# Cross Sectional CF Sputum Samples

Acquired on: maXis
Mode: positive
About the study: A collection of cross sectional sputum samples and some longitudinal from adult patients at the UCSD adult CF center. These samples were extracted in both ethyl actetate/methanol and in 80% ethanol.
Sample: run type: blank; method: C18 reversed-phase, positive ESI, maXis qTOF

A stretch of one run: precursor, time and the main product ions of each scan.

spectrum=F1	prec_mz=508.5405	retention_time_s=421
Peak	mz	Intensity
1	508.5399	1.00
2	506.5558	0.03
3	491.5364	0.02
4	438.7864	0.03
5	431.1824	0.03
6	285.2788	0.04
7	284.2794	0.11
8	282.3058	0.03
9	275.1157	0.03
10	270.2964	0.04
11	257.2558	0.03
12	257.2142	0.02
13	256.2476	0.19
14	234.8392	0.02
15	231.1520	0.02
16	142.9183	0.03
17	102.0555	0.05
18	85.0629	0.03

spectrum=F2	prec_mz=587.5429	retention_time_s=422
Peak	mz	Intensity
1	587.5398	1.00
2	585.3809	0.13
3	435.4323	0.12
4	363.1635	0.14
5	352.3383	0.11
6	324.2763	0.11
7	313.2697	0.23
8	306.2753	0.13
9	245.2219	0.11
10	240.1396	0.13
11	221.0600	0.11
12	203.1153	0.14
13	201.1395	0.12
14	187.0730	0.11
15	147.0714	0.14
16	123.0863	0.12
17	113.0247	0.13
18	110.0385	0.13

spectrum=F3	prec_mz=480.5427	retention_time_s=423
Peak	mz	Intensity
1	480.5421	1.00
2	451.2709	0.04
3	408.2346	0.04
4	389.1861	0.04
5	339.2777	0.04
6	337.0914	0.04
7	326.3282	0.04
8	312.3098	0.06
9	257.2939	0.04
10	256.2801	0.04
11	256.2463	0.14
12	243.2684	0.04
13	242.2679	0.06
14	229.2180	0.06
15	228.2104	0.05
16	226.2214	0.04
17	215.2429	0.04
18	136.0816	0.04

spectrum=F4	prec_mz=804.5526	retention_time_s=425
Peak	mz	Intensity
1	804.5491	0.14
2	750.5039	0.12
3	749.5085	0.16
4	748.5123	0.10
5	747.4910	0.32
6	745.4761	0.14
7	665.5683	0.07
8	625.5109	0.09
9	624.5031	0.11
10	623.4961	0.16
11	622.4811	0.08
12	621.4813	0.15
13	601.5127	0.11
14	465.2280	0.07
15	361.2634	0.15
16	185.0520	0.09
17	184.0503	1.00
18	146.9537	0.34

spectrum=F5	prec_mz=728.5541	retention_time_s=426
Peak	mz	Intensity
1	685.4347	0.17
2	588.5414	0.11
3	587.5308	0.14
4	586.5167	0.24
5	585.5229	0.20
6	390.2662	0.22
7	363.2793	0.11
8	361.2645	0.10
9	353.1494	0.11
10	340.2796	0.17
11	339.2750	0.69
12	338.2658	0.13
13	337.2628	0.69
14	279.0677	0.09
15	266.2649	0.09
16	184.0504	1.00
17	149.1091	0.09
18	97.0642	0.10

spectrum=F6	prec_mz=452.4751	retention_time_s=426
Peak	mz	Intensity
1	452.4784	1.00
2	436.4992	0.10
3	326.3238	0.10
4	311.0149	0.12
5	307.0552	0.09
6	285.2820	0.10
7	256.2473	0.18
8	254.2642	0.10
9	228.2128	0.17
10	226.2394	0.19
11	201.1791	0.11
12	200.1838	0.22
13	184.2043	0.10
14	133.0486	0.11
15	120.0194	0.12
16	111.0253	0.10
17	102.0583	0.16
18	88.0379	0.10

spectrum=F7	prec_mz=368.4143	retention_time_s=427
Peak	mz	Intensity
1	368.4145	1.00
2	366.1897	0.11
3	349.3002	0.17
4	324.3118	0.11
5	314.2878	0.15
6	252.1729	0.11
7	231.0997	0.17
8	228.2206	0.14
9	216.1045	0.12
10	213.0901	0.14
11	182.1727	0.14
12	162.0369	0.12
13	161.1043	0.12
14	121.0696	0.13
15	119.0498	0.11
16	106.0331	0.14
17	91.0168	0.13
18	89.0372	0.14

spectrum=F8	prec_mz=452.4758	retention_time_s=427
Peak	mz	Intensity
1	452.4751	1.00
2	399.1920	0.07
3	382.9874	0.07
4	365.8667	0.06
5	355.3565	0.06
6	293.2244	0.07
7	284.2820	0.10
8	268.2509	0.05
9	260.2942	0.07
10	256.2387	0.06
11	228.2122	0.12
12	201.1780	0.08
13	200.1802	0.15
14	188.0180	0.07
15	187.0122	0.06
16	132.0962	0.06
17	130.0928	0.07
18	102.0598	0.07

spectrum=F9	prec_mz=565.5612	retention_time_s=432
Peak	mz	Intensity
1	547.5264	0.13
2	545.3887	0.13
3	520.5914	0.16
4	464.5132	0.11
5	327.3244	0.29
6	311.3150	0.21
7	311.2928	0.17
8	310.2966	1.00
9	309.3079	0.34
10	299.2921	0.16
11	284.2890	0.14
12	282.2656	0.63
13	281.2800	0.23
14	264.2478	0.18
15	231.1190	0.12
16	184.0560	0.13
17	139.1068	0.12
18	54.9030	0.11

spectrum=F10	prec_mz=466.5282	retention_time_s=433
Peak	mz	Intensity
1	466.5274	1.00
2	464.5131	0.03
3	463.9863	0.03
4	445.5372	0.02
5	350.2031	0.02
6	320.1259	0.02
7	280.9865	0.02
8	271.3102	0.02
9	244.2669	0.03
10	242.2668	0.05
11	242.2309	0.03
12	237.8251	0.03
13	221.1574	0.03
14	214.2349	0.02
15	208.1960	0.02
16	170.1876	0.02
17	124.0655	0.03
18	115.0440	0.02

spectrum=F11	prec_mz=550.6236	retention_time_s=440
Peak	mz	Intensity
1	550.6241	1.00
2	509.5464	0.09
3	508.5349	0.19
4	498.2718	0.15
5	497.2735	0.41
6	477.0867	0.08
7	475.2999	0.11
8	441.2086	0.08
9	419.2210	0.10
10	363.1579	0.18
11	307.1039	0.09
12	299.3323	0.07
13	270.2668	0.10
14	252.0275	0.08
15	241.1543	0.07
16	240.2505	0.08
17	181.9928	0.07
18	109.0271	0.07

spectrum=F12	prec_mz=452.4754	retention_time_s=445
Peak	mz	Intensity
1	452.4754	1.00
2	435.3912	0.12
3	379.1957	0.15
4	366.3988	0.11
5	286.2870	0.12
6	284.3125	0.16
7	253.2537	0.11
8	240.2137	0.12
9	233.1060	0.11
10	233.0210	0.14
11	228.2518	0.13
12	228.2100	0.13
13	226.2205	0.12
14	200.1793	0.15
15	109.0666	0.16
16	105.0362	0.15
17	102.0536	0.12
18	97.0322	0.11

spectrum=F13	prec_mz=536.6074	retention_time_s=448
Peak	mz	Intensity
1	536.6063	1.00
2	461.2458	0.10
3	370.2829	0.09
4	302.0386	0.11
5	300.2929	0.17
6	300.0533	0.11
7	299.2934	0.15
8	284.2805	0.12
9	283.2699	0.22
10	282.2679	0.52
11	281.0401	0.12
12	270.2949	0.10
13	265.2549	0.16
14	264.2527	0.56
15	254.2291	0.11
16	140.1171	0.09
17	103.0025	0.10
18	96.0377	0.09

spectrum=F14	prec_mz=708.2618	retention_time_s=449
Peak	mz	Intensity
1	708.2598	0.21
2	706.5338	0.30
3	705.6599	0.05
4	686.2407	0.07
5	685.2374	0.06
6	669.2343	0.20
7	668.2382	0.13
8	667.2350	0.34
9	664.4526	0.07
10	663.4569	0.09
11	341.2913	0.05
12	200.0724	0.06
13	186.0510	0.07
14	185.0536	0.06
15	184.0500	1.00
16	81.9913	0.05
17	79.8765	0.05
18	59.0054	0.06

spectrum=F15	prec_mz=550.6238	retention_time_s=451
Peak	mz	Intensity
1	550.6242	1.00
2	548.5972	0.14
3	508.5377	0.24
4	481.9542	0.07
5	368.0144	0.07
6	363.1641	0.14
7	318.1378	0.09
8	310.1814	0.08
9	307.0869	0.09
10	299.3258	0.07
11	282.2682	0.07
12	260.0794	0.08
13	253.2349	0.08
14	220.1656	0.07
15	204.1029	0.07
16	181.0314	0.08
17	115.0507	0.07
18	107.0151	0.08

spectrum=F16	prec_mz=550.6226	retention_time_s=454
Peak	mz	Intensity
1	550.6273	1.00
2	509.5403	0.15
3	508.5390	0.15
4	482.5078	0.09
5	482.4772	0.09
6	363.1695	0.11
7	327.1861	0.11
8	311.2778	0.09
9	307.1283	0.12
10	282.2878	0.10
11	281.2799	0.11
12	254.1148	0.10
13	184.8632	0.11
14	142.9056	0.09
15	140.1169	0.10
16	140.0557	0.09
17	125.0397	0.09
18	107.0120	0.08

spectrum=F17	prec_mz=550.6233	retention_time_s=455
Peak	mz	Intensity
1	550.6229	1.00
2	548.4894	0.10
3	547.4610	0.08
4	535.5630	0.09
5	508.5400	0.13
6	483.7358	0.08
7	441.4098	0.09
8	376.4172	0.08
9	298.3323	0.11
10	290.3410	0.08
11	268.2768	0.09
12	214.1622	0.12
13	210.0967	0.15
14	185.1271	0.10
15	154.9755	0.12
16	133.0531	0.10
17	117.0126	0.13
18	88.0323	0.09

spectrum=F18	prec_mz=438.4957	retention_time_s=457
Peak	mz	Intensity
1	438.4930	1.00
2	436.2625	0.07
3	422.4346	0.08
4	384.1239	0.06
5	337.1682	0.11
6	310.2930	0.12
7	296.1284	0.07
8	284.2822	0.07
9	271.0714	0.09
10	270.2995	0.06
11	270.2570	0.08
12	243.2707	0.08
13	242.2763	0.07
14	215.1963	0.07
15	214.2000	0.06
16	184.1908	0.07
17	166.8478	0.04
18	122.0758	0.08

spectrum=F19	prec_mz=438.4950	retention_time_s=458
Peak	mz	Intensity
1	438.4939	1.00
2	371.1553	0.11
3	370.3629	0.08
4	368.0443	0.12
5	343.0893	0.09
6	337.1790	0.11
7	322.8887	0.10
8	270.2569	0.10
9	242.1463	0.12
10	214.2310	0.11
11	184.1826	0.15
12	184.1449	0.10
13	184.0450	0.10
14	177.1041	0.11
15	172.1751	0.14
16	154.9333	0.09
17	138.9801	0.09
18	123.0598	0.09

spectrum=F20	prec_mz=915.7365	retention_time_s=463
Peak	mz	Intensity
1	806.6889	0.10
2	781.5443	0.14
3	780.5476	0.14
4	769.5880	0.13
5	768.5851	0.24
6	746.5985	0.16
7	731.4656	0.10
8	721.4623	0.10
9	627.5349	0.11
10	470.3641	0.45
11	469.3595	1.00
12	466.5329	0.10
13	284.0140	0.10
14	223.0746	0.11
15	184.0801	0.10
16	184.0508	0.54
17	146.9461	0.10
18	124.9708	0.10

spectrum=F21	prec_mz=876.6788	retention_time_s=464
Peak	mz	Intensity
1	876.6846	0.36
2	874.7046	0.08
3	874.6558	0.05
4	818.6063	0.11
5	817.6101	0.12
6	816.6011	0.07
7	807.5633	0.07
8	806.5669	0.06
9	694.6130	0.05
10	603.5381	0.06
11	599.4957	0.08
12	337.0967	0.06
13	185.0530	0.06
14	184.0504	1.00
15	183.8484	0.06
16	175.1240	0.06
17	146.9558	0.14
18	102.0536	0.05

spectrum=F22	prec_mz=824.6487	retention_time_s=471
Peak	mz	Intensity
1	822.6373	0.05
2	787.0712	0.05
3	768.6698	0.05
4	705.4747	0.05
5	572.7855	0.06
6	554.3506	0.05
7	539.2682	0.06
8	538.4284	0.05
9	526.6615	0.05
10	498.3697	0.05
11	477.2170	0.08
12	366.1338	0.05
13	361.2681	0.05
14	216.9000	0.05
15	185.0555	0.12
16	184.0499	1.00
17	107.0511	0.06
18	86.0563	0.05

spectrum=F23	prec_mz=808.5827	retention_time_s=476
Peak	mz	Intensity
1	806.5616	0.17
2	643.6263	0.14
3	627.5291	0.28
4	494.6921	0.15
5	490.6547	0.14
6	453.7018	0.16
7	442.1820	0.16
8	284.0337	0.13
9	231.1154	0.15
10	223.1248	0.17
11	217.1398	0.14
12	185.0484	0.24
13	184.0496	1.00
14	146.9507	0.19
15	136.0472	0.13
16	129.0739	0.13
17	101.0333	0.13
18	84.0059	0.16
